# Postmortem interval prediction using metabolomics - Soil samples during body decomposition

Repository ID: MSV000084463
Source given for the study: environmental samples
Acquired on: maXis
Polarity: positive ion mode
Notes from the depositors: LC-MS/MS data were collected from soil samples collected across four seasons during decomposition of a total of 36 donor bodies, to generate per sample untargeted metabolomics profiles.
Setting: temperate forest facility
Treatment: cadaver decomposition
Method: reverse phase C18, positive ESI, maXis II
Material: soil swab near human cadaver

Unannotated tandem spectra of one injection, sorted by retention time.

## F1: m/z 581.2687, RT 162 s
s, >30%: [267.1560,249.1098,337.1000,267.1254]
m, 10-30%: [268.1614,265.1392,365.1289,250.1187,579.1946,338.1163,268.1301,337.0576,401.1631,187.0737,167.0736,366.1418]
w, <10%: [267.0622,266.1386,250.0770,269.1285,284.1371,339.1411,440.1252,212.0457,312.1182,249.0300,411.1683,313.1136]

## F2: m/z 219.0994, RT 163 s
s, >30%: [219.0974,201.0891]
m, 10-30%: [189.0863,174.0600,105.0274,179.0122]
w, <10%: [97.0694,215.0130,186.0702,135.0494,159.0694,161.0596,111.0428,158.0752,206.0810,117.0591,175.0581,187.0619,157.0580,174.0305,159.0839,169.0636,168.0602,203.1056,79.9181,107.0824,145.0596,189.0505]

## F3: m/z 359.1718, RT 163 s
s, >30%: [163.0742]
m, 10-30%: [357.2179,357.1798,109.0648,312.1693,269.0008,290.1122,203.1192,249.1011,272.1191,211.1312,265.0914,273.1228,232.1432,163.0348,215.0665,295.1841,187.0609,193.0864,357.1380,205.1153,185.1141,105.0298,172.0620,317.0724,97.0584,197.1133,252.1617]

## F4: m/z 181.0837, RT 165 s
s, >30%: [181.0826]
w, <10%: [171.0630,97.9708,135.0894,125.0558,107.0865,141.9600,153.0291,135.0223,123.0622,165.0961,174.9809,159.9718,164.0585,123.9585,176.9894,147.0849,141.0998]

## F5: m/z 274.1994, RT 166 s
s, >30%: [274.1986]
m, 10-30%: [221.1529]
w, <10%: [222.1585,203.1360,161.1210,256.1493,257.1737,119.0774,228.1119,126.1250,238.1172,255.1246,173.1139,220.1040,183.0925,129.1076,221.1045,125.0647,172.9977,199.1022,230.1818,241.1401,257.0937,257.1246,146.0285,168.0596,144.0469,193.1388]

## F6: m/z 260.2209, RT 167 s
s, >30%: [260.2211]
m, 10-30%: [129.0546,209.1529,242.2207,157.0182,243.0993,153.1219,243.1324,207.1784]
w, <10%: [189.1402,95.0840,181.1188,189.1677,224.1708,227.1526,110.9791,179.0992,199.1807,219.0773,124.1138,180.1634,237.0573,239.0814,196.1259,165.1134,165.1384,156.1357,205.1567]

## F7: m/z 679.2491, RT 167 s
s, >30%: [365.1336,337.1056]
m, 10-30%: [366.1405,338.1059]
w, <10%: [367.1619,219.1098,577.2135,323.2004,367.1207,351.2173]

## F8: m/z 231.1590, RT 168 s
s, >30%: [231.1559,195.1354,153.1224,135.1167,195.1031]
m, 10-30%: [213.1115,213.1437,177.1219,177.0862,133.0982,167.1026,95.0900,153.0947,170.1306,149.1372,196.1425,137.1007,159.0848]
w, <10%: [105.0295,212.1713,156.0877,185.0875,196.0757,215.1191,154.0479,125.1362,198.9733,93.0725]

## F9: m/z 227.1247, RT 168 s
s, >30%: [209.1433,209.1118,149.0545,165.0590,163.1160,181.0419,185.0938,87.0408]
m, 10-30%: [151.1062,190.9251,210.1253,97.0220,150.0912,121.1041,193.0892,117.0956,185.0695,209.0728,127.0816,181.1098,181.1467,105.0735,149.1032,109.1044,193.0697,174.1209,155.0739,203.0309]

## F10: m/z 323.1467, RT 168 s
s, >30%: [323.1453]
m, 10-30%: [321.1266,261.0988,243.0808,286.1823,299.0964]
w, <10%: [317.0561,139.0279,305.1319,112.0386,267.1487,205.1597,259.0990,314.1172,127.0909,151.1497,169.0414,241.0848,151.0410,190.0973,247.2366,301.0727,321.2086,134.1072,261.1494,227.0567,176.9313,215.0371]

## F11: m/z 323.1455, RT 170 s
s, >30%: [323.1477]
m, 10-30%: [181.0360,251.9474,321.1851,255.0271,253.9766,277.1308,181.0560,135.0822,105.0277,261.0331,321.1476,167.0716,192.0774,321.2248,159.0839,270.1756,275.0744,206.0877,232.0961,187.0596,265.1967,277.0710,306.1099,233.0284]
w, <10%: [231.0199,305.0861,321.1168]

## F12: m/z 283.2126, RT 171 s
s, >30%: [283.2116]
m, 10-30%: [112.0880,123.0455]
w, <10%: [225.1070,265.1390,151.0748,255.1236,167.0740,123.0203,127.0519,241.2138,110.0756,133.1013,174.1265,233.0918,265.1122,85.0946,239.1263,178.0820,262.0771,121.1067,226.1099,172.1306,247.1318,207.1083,151.1298,157.1030,131.0725]

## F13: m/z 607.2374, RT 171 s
s, >30%: [607.2424,265.1467,296.1555,293.1403]
m, 10-30%: [365.1355,337.1101,293.1121,366.1361,296.1273,291.1095,267.1652,605.2228,297.1520,307.1499,338.1013,380.1782,363.1523,307.1119,605.1846,267.1304,353.1686,459.1772,605.1259,307.1883,553.2115,365.0335,292.1209]
w, <10%: [351.1399]

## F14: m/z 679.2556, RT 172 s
s, >30%: [365.1333,337.1048]
m, 10-30%: [366.1379,338.1117]
w, <10%: [249.1114,367.2164,367.1454,273.0475,337.0332,364.9756,363.1278,268.0281,347.1259,227.1646,365.1903,295.1828,196.1149]

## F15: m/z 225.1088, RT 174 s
s, >30%: [225.1093]
m, 10-30%: [209.1415]
w, <10%: [207.1317,127.1146,133.0992,189.0869,161.1051,171.0859,93.0516,179.0157,171.8584,209.0884,109.1070,168.9402,137.0956,191.0830,151.1112,205.0372,208.1282,210.1625,167.1431,127.0766,167.1073,149.1434,169.1261,94.0756,191.1479,165.0861]

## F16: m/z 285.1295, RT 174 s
s, >30%: [285.1273]
m, 10-30%: [283.2108,111.0900,267.1574]
w, <10%: [283.1005,211.0979,259.0891,283.0742,139.1122,79.0074,277.0864,138.1419,99.0408,167.1414,173.1137,235.1084,266.1638,263.1637,125.0961,268.1613,139.0705,172.0938,238.1009,130.0939,249.1402,183.1002,265.1430,283.1538]

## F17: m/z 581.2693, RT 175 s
s, >30%: [267.1555]
m, 10-30%: [337.1011,268.1597]
w, <10%: [365.1289,265.1413,338.1117,268.1240,181.0490,269.1507,250.1187,267.0717,267.0222,369.1685,264.1194,231.1099]

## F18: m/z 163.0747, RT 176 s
s, >30%: [105.0622,105.0347,135.0575,122.0800,107.0681,104.9947]

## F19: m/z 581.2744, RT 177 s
s, >30%: [267.1555]
m, 10-30%: [268.1585,337.1021]
w, <10%: [338.1010]

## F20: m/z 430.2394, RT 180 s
s, >30%: [430.2370,216.1199]
m, 10-30%: [167.0769,207.0964,217.1228,414.2706,261.0877,261.0567,350.1608,233.0716,176.0718,127.0325,184.0994,287.0106,165.0695,263.0608,115.0407,166.0853,233.1017,282.1343,176.1010,245.0570,319.1036,181.0181,301.1012,123.1189,193.0846,422.1823]

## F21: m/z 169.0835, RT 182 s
s, >30%: [169.0874]
w, <10%: [123.1172,151.0255,151.0627,151.0905,133.0202]

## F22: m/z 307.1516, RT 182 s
s, >30%: [307.1481]
w, <10%: [289.1333,181.1153,305.1771,85.1042,167.0677,272.0163,125.0524,193.0873,127.0411,211.0918,134.0736,251.1890,127.0753,305.2435,290.1468,201.1592,141.0625,161.0986,175.1003,290.0464,205.0644,223.0646,268.9878,271.1364,305.1054,220.1041,107.0483]

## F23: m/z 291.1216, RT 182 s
s, >30%: [291.1181]
w, <10%: [108.0486,275.2637,106.0339,197.1206,198.1540,265.0111,267.1027,157.1018,91.0460,163.0614,229.1594,289.1134,215.0269,229.1110,203.0558,219.0963,207.1115,251.0038,165.0652,272.1753,182.0891,249.0655,230.0958,201.1518,275.1602,163.1105,253.1319]

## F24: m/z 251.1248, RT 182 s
s, >30%: [251.1239]
m, 10-30%: [215.1311,205.1266,160.9908,230.0479,113.0580,190.1604,233.1363,249.0737,235.1636,125.0605,249.1039,101.0610]
w, <10%: [216.1393,211.0377,151.1046,231.1278,161.0990,133.1009,173.1354,215.0160,95.0530,229.0768,154.9975,226.0400,234.1470,247.0827]

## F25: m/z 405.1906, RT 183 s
s, >30%: [233.0732,212.0992,167.0707,164.0834,233.1200,137.0574,282.1386,313.0756,135.1048,155.1062,203.1672,163.0725,262.0958,217.0800,357.1051,263.0901,215.1105,307.0993,209.0738,261.0863,279.1216,288.1761,381.0656,243.0638,185.1351,387.1550,387.1827,336.1405]

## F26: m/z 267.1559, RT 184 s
s, >30%: [267.1550]
w, <10%: [209.1171,263.0742,249.1019,206.0858,189.0889,265.1437,191.0726,159.0725,248.1280,149.0997,161.0652,231.1164,185.1167,205.0676,209.0816,236.1512,251.0987,175.1026,213.0907,223.0882,232.1060,166.1183,190.0443,207.0841,173.0568,191.1102,111.1150]

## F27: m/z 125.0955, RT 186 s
s, >30%: [125.0940]
m, 10-30%: [97.1023,97.0732,91.0415,83.0778,107.0875,79.0478]

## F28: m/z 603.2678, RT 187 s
s, >30%: [415.1640]
m, 10-30%: [263.0786,416.1679,245.0668,227.0587]
w, <10%: [433.1674,337.1047,417.1758,365.1313,434.1705,365.1509,181.0496,417.1496,259.0493,246.0739,264.0756]

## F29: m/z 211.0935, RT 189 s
s, >30%: [211.0930]
m, 10-30%: [149.0624,105.0333]
w, <10%: [150.0638,149.1295,166.0973,106.0318,146.1048,118.0790,98.9783,110.1088,117.0001,112.0080,99.0828,98.0296,135.0533,205.0256,133.1025,156.0865,122.0634,181.1144,192.1037,164.0648,193.0807,135.1163,193.1056,125.0478,164.1149]

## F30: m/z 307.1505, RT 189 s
s, >30%: [307.1519]
m, 10-30%: [305.1428]
w, <10%: [273.0984,261.1951,99.0843,197.1125,289.0895,213.1305,167.0842,184.0036,165.0820,119.0911,101.0640,125.0928,158.1204,289.1720,259.1786,147.0752,209.1053,289.1288,267.1198,135.0860,166.1144,173.0861,191.0996,211.1460,211.0848,300.8412]

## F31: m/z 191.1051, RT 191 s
s, >30%: [191.1040]
m, 10-30%: [173.0967,155.0814,155.0545,163.0885]
w, <10%: [113.0648,91.0591,107.0500,175.0064,126.1047,147.0425,147.9871,172.1036,116.0622,155.1703,123.0878]

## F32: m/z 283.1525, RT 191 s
s, >30%: [283.1505]
w, <10%: [281.1291,247.2355,247.1485,163.1488,114.0556,168.0278,264.0394,133.0931,135.1175,241.0825,221.0618,271.0871,241.0236,95.0503,107.0458,265.0583,172.1446,277.0939,137.0988,249.1533,253.1753,121.1001,166.0932,246.1512,185.1212,237.1573,264.2039]

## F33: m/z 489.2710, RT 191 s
s, >30%: [245.1375,209.1181,227.1230]
m, 10-30%: [228.1317,487.1601,191.1026,487.2448,246.1419,181.1173,247.1511,233.0799,376.2269,255.1350]
w, <10%: [229.1135,163.1132,190.1228,246.0813,443.1532,366.0860,261.1067,251.1284,383.1821,486.1899,253.1418,116.0577,182.1246,291.1005,307.0808]

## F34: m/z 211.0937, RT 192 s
s, >30%: [211.0920,149.0562,174.0505]
m, 10-30%: [105.0361,192.0702,193.1247,149.0225,173.0981,170.1129,146.0549,84.0522,195.1799,193.0631,159.1175,147.1161,106.0400,175.0680,192.0408,141.0957]
w, <10%: [150.0546,123.0659,165.1225,109.1046,175.0499,151.0340,151.0691,88.8639,193.0898]

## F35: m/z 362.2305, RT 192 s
s, >30%: [362.2308]
m, 10-30%: [163.0807,164.0777,163.0615]
w, <10%: [176.1078,309.1982,189.1130,291.1982,167.0581,247.1470,181.0486,360.2145,261.0349,246.1304,261.1424,327.2071,287.0525,265.1229,182.1473,160.1164,209.1098,327.2355,171.1066,145.1003,307.1891,227.1772,268.0742,105.0345]

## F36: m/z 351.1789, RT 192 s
s, >30%: [351.1745,349.1708]
m, 10-30%: [349.1249]
w, <10%: [223.1020,282.1483,249.0988,261.0055,333.1533,291.0864,293.1358,239.0870,173.1403,225.0652,339.2120,298.1867,335.1889,332.2214,193.0730,145.0795,250.1263,149.0589,182.1218,249.2022,345.0518,334.2015,209.0731,222.1249,245.1801]

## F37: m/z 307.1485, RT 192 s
s, >30%: [307.1502]
m, 10-30%: [288.1988,289.1334,289.2116,263.1339,290.1182,151.0837,236.1648,105.0733,121.0994,229.1554,293.0572,288.9920,191.0652,253.1217,180.0797,179.0571,97.1048,135.0768,264.1352,288.1313,117.0716,120.0860,179.0803,149.1313,272.1106,247.1234,291.0654]

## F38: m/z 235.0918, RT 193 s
s, >30%: [235.0944]
w, <10%: [180.1471,219.1295,117.0691,119.0867,151.1508,219.1040,175.1489,191.1438,233.0794,207.2105,179.1427,198.1567,229.0681,183.1531,233.0658]

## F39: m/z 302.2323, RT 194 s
s, >30%: [302.2314]
m, 10-30%: [249.1867]
w, <10%: [249.1591,167.0606,115.0777,285.1929,267.1919,203.1833,121.1010,231.1668,167.1128,189.0876,124.1155,130.1260,139.1110,181.0534,187.1345,218.1160,250.1916,223.1458,120.0806,242.1992,133.0926,113.0577,181.1293,107.0810,237.1997,155.0664]

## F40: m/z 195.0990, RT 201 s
s, >30%: [195.0983]
w, <10%: [177.1216,191.0878,159.1155,189.0335,184.0829,81.0664,177.0681,134.0745,135.1194,162.0710,179.1392]

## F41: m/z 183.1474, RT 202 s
s, >30%: [183.1460,156.1348,165.0849]
m, 10-30%: [155.1053,159.9695,155.9773,173.1159,105.0356,99.0790,97.9660,95.0845,91.0464,109.0975]
w, <10%: [138.1329,119.0855,137.1390,137.0962,123.0754,141.0883,154.0869,162.0854]

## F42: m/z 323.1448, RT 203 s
s, >30%: [323.1475]
m, 10-30%: [307.1951,167.0693,305.1777,283.2582,321.1643,290.0307,184.0872,221.1498,151.0742,173.0871,287.1507,105.0380,233.1561,287.1197,177.1294,245.0688,111.0801,213.1873,317.0794,264.1916,123.0474,178.1017,211.1286,243.0372,164.0767,306.2000,321.0936]

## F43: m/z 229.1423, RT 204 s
s, >30%: [213.1490,195.1338,211.0957,149.0479]
m, 10-30%: [135.1169,177.1289,149.0282,195.0955,105.0308,111.0319,139.1142,150.0644,189.1204,201.1248,211.0508,193.1199,211.1286,153.0811,167.1132,184.0234,169.0879,174.1349,215.0042,212.1288,93.0404,133.1027,111.0445,167.0825]

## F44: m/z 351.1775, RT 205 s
s, >30%: [235.0922,349.1361]
m, 10-30%: [277.0914,293.1243,251.0781,349.1935,264.2078,165.0564,206.1176,332.2240,332.1918,265.0396,105.0320,270.1913,333.1920,203.1492,251.1215,335.2196,238.1770,135.1032,196.1503,263.1639,314.1219,270.2285,110.1036,181.1149,251.1632,314.2062]

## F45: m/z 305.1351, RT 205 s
s, >30%: [305.1348]
m, 10-30%: [241.0992,269.2148,119.0360]
w, <10%: [257.1397,235.1229,292.1096,96.0076,93.0707,280.1487,263.0717,223.1606,151.0871,175.0334,289.1034,121.0976,245.0381,249.1203,159.0935,192.1453,105.0291,188.0638,289.1848,206.9943,269.1888,216.1775,266.9900,163.0808]

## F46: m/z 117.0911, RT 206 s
s, >30%: [117.0918]
m, 10-30%: [89.0597]

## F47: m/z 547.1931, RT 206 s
s, >30%: [337.1022]
m, 10-30%: [338.1074,233.0744]
w, <10%: [339.1035,335.1851,365.1218]

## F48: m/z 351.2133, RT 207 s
s, >30%: [351.2139]
m, 10-30%: [349.1881]
w, <10%: [333.1356,119.0777,110.1064,142.0186,262.1862,133.0985,99.0378,181.0756,237.1065,159.1127,192.0571,229.1211,183.0970,165.0853,263.1255,205.0616,349.2301,187.0856,244.1362,254.0341,223.1233,157.1024,279.1239,349.1002,180.0279,194.0753]

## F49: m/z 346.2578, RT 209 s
s, >30%: [346.2536,344.2279,328.2451]
m, 10-30%: [202.1411,130.1230,164.0842,328.2206,211.1351,329.2562,291.1989,163.0653,293.2119,173.0995,226.1351,163.1229,198.1496,105.0273,212.1633,212.1244,305.1361,328.1638,119.0845,123.0935,158.1156]
w, <10%: [96.0800,327.1997,211.0631,293.1765]

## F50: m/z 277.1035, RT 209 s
s, >30%: [277.1020]
m, 10-30%: [191.0013,207.1348,275.0849,233.0491,242.0640,97.0682,275.1190]
w, <10%: [197.0161,253.0987,261.1222,231.1142,260.1270,241.1475,261.0909,275.1797,193.2098,255.0898]

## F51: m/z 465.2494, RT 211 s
s, >30%: [225.1097,243.1229,265.1016]
m, 10-30%: [465.2444,463.2128,244.1299]
w, <10%: [226.1039,179.1082,161.0936,197.1174,351.2010,260.1371,320.1598,159.1189,237.1651,447.2213,275.1334,109.1000,295.0201,463.2841,163.0411,463.3363,250.1152,272.1819,349.1739,149.0632,233.0652,341.1768]
